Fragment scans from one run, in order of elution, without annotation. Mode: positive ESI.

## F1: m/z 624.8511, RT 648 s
x=135.004, height=106
x=158.969, height=128
x=216.924, height=174
x=226.951, height=295
x=393.969, height=74
x=413.972, height=70
x=540.001, height=124
x=621.920, height=99
x=622.024, height=999
x=623.023, height=169

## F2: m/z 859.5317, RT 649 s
x=135.011, height=61
x=158.963, height=84
x=200.956, height=82
x=226.953, height=267
x=243.940, height=96
x=270.975, height=106
x=315.001, height=80
x=336.917, height=65
x=542.500, height=115
x=859.536, height=999

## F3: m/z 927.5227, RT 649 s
x=200.953, height=193
x=226.952, height=466
x=244.983, height=96
x=362.923, height=205
x=859.369, height=96
x=859.535, height=999
x=860.530, height=418
x=861.540, height=194
x=862.547, height=115
x=925.722, height=112

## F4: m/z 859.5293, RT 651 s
x=135.010, height=79
x=142.941, height=62
x=158.968, height=126
x=200.954, height=109
x=226.952, height=352
x=244.970, height=74
x=270.977, height=113
x=352.883, height=63
x=666.475, height=82
x=859.530, height=999

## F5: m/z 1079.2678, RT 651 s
x=158.970, height=259
x=200.953, height=203
x=226.954, height=920
x=270.978, height=203
x=336.918, height=125
x=362.930, height=186
x=430.879, height=157
x=859.502, height=128
x=1077.145, height=238
x=1077.258, height=999

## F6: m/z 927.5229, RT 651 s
x=158.961, height=186
x=226.948, height=343
x=270.979, height=94
x=294.939, height=108
x=362.919, height=146
x=430.914, height=162
x=859.529, height=999
x=860.537, height=497
x=861.530, height=168
x=925.779, height=186

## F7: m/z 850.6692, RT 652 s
x=158.964, height=88
x=200.950, height=114
x=203.056, height=79
x=226.953, height=460
x=227.953, height=87
x=362.918, height=149
x=404.916, height=82
x=430.919, height=100
x=508.944, height=86
x=850.675, height=999

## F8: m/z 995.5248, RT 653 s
x=158.970, height=113
x=226.950, height=503
x=270.972, height=94
x=312.039, height=83
x=352.904, height=100
x=362.926, height=158
x=430.907, height=180
x=859.536, height=999
x=860.536, height=500
x=861.499, height=204

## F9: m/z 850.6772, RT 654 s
x=132.007, height=59
x=135.008, height=59
x=158.973, height=171
x=200.962, height=79
x=226.957, height=527
x=270.975, height=81
x=362.919, height=74
x=597.489, height=74
x=757.585, height=124
x=850.668, height=999

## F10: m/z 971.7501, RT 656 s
x=158.975, height=80
x=226.952, height=999
x=294.935, height=110
x=362.919, height=261
x=430.916, height=379
x=498.890, height=110
x=566.891, height=127
x=687.493, height=64
x=855.634, height=60
x=971.755, height=82

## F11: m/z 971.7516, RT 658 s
x=158.959, height=107
x=226.952, height=999
x=270.982, height=78
x=294.949, height=213
x=362.926, height=468
x=430.820, height=80
x=430.913, height=512
x=498.877, height=87
x=498.915, height=89
x=971.755, height=109

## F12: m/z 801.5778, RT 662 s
x=158.970, height=236
x=200.959, height=205
x=226.953, height=999
x=270.980, height=147
x=294.946, height=76
x=362.923, height=180
x=430.917, height=85
x=687.479, height=88
x=799.563, height=105
x=801.566, height=612

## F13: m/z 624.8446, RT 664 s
x=158.967, height=209
x=200.954, height=130
x=216.930, height=227
x=226.952, height=365
x=477.966, height=82
x=540.005, height=188
x=558.017, height=152
x=621.850, height=89
x=622.034, height=999
x=623.015, height=203

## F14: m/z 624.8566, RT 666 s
x=135.008, height=94
x=158.968, height=98
x=200.954, height=130
x=226.955, height=226
x=455.964, height=82
x=477.988, height=79
x=540.005, height=190
x=557.990, height=107
x=622.032, height=999
x=623.041, height=241

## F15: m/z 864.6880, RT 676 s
x=158.969, height=119
x=226.915, height=125
x=226.952, height=401
x=270.970, height=153
x=388.945, height=86
x=542.492, height=77
x=797.598, height=113
x=860.549, height=174
x=861.559, height=168
x=864.694, height=999

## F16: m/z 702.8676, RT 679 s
x=158.968, height=187
x=184.076, height=85
x=200.961, height=25
x=226.953, height=999
x=227.953, height=32
x=294.941, height=56
x=362.929, height=115
x=430.906, height=38

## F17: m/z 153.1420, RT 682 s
x=96.087, height=64
x=98.086, height=89
x=111.096, height=73
x=125.110, height=130
x=153.144, height=999

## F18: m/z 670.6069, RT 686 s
x=158.960, height=119
x=162.049, height=44
x=191.061, height=38
x=226.912, height=73
x=226.951, height=251
x=265.916, height=38
x=329.228, height=41
x=609.295, height=38
x=668.361, height=47
x=670.604, height=999

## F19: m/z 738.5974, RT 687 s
x=158.945, height=133
x=158.971, height=104
x=226.952, height=657
x=244.983, height=88
x=336.871, height=84
x=362.926, height=123
x=415.004, height=76
x=670.606, height=999
x=671.615, height=474
x=672.617, height=178

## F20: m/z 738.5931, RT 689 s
x=158.964, height=84
x=226.951, height=312
x=243.946, height=43
x=270.978, height=53
x=328.941, height=33
x=670.473, height=70
x=670.605, height=999
x=671.601, height=350
x=672.574, height=81
x=672.617, height=138

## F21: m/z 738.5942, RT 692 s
x=134.993, height=36
x=158.964, height=102
x=200.957, height=51
x=226.949, height=221
x=270.979, height=43
x=362.929, height=45
x=670.606, height=999
x=671.610, height=486
x=672.560, height=32
x=672.606, height=97

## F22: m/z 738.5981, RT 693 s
x=158.967, height=75
x=200.957, height=64
x=226.956, height=262
x=270.979, height=59
x=362.922, height=66
x=430.898, height=77
x=670.459, height=70
x=670.603, height=999
x=671.607, height=287
x=672.636, height=86

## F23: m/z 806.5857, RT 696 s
x=158.973, height=194
x=200.948, height=88
x=226.918, height=126
x=226.951, height=610
x=362.922, height=140
x=430.917, height=75
x=522.508, height=68
x=670.604, height=999
x=671.612, height=195
x=672.609, height=110

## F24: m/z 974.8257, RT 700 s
x=158.959, height=57
x=226.953, height=999
x=227.951, height=46
x=228.960, height=43
x=270.987, height=57
x=294.934, height=221
x=362.927, height=574
x=430.905, height=473
x=498.899, height=118
x=566.851, height=59

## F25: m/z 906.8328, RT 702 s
x=146.989, height=28
x=158.967, height=74
x=226.954, height=999
x=294.936, height=92
x=362.864, height=28
x=362.929, height=315
x=430.915, height=261
x=431.937, height=30
x=498.897, height=96
x=566.888, height=65

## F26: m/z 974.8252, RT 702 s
x=158.963, height=182
x=226.953, height=999
x=294.935, height=155
x=298.004, height=73
x=362.926, height=461
x=363.928, height=65
x=430.913, height=450
x=431.924, height=100
x=498.903, height=220
x=566.883, height=115

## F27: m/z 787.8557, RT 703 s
x=134.999, height=107
x=158.967, height=281
x=176.066, height=108
x=184.077, height=104
x=226.953, height=999
x=243.939, height=105
x=270.983, height=160
x=294.940, height=179
x=362.924, height=110
x=785.601, height=110

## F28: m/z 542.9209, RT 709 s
x=104.978, height=89
x=134.008, height=108
x=135.006, height=999
x=200.954, height=204
x=202.006, height=68
x=203.069, height=65
x=256.253, height=101
x=270.982, height=178
x=311.297, height=108
x=540.511, height=175

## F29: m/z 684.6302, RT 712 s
x=158.969, height=65
x=214.090, height=49
x=216.924, height=46
x=226.952, height=115
x=458.986, height=53
x=684.624, height=999

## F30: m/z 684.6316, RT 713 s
x=135.008, height=81
x=158.938, height=69
x=180.888, height=94
x=204.058, height=57
x=207.035, height=47
x=226.958, height=211
x=244.980, height=67
x=270.975, height=50
x=421.045, height=51
x=684.628, height=999

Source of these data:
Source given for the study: animalia
MS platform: maXis
Preparation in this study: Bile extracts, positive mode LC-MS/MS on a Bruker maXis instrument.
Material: bile
Method: positive mode LC-MS/MS, maXis
Title: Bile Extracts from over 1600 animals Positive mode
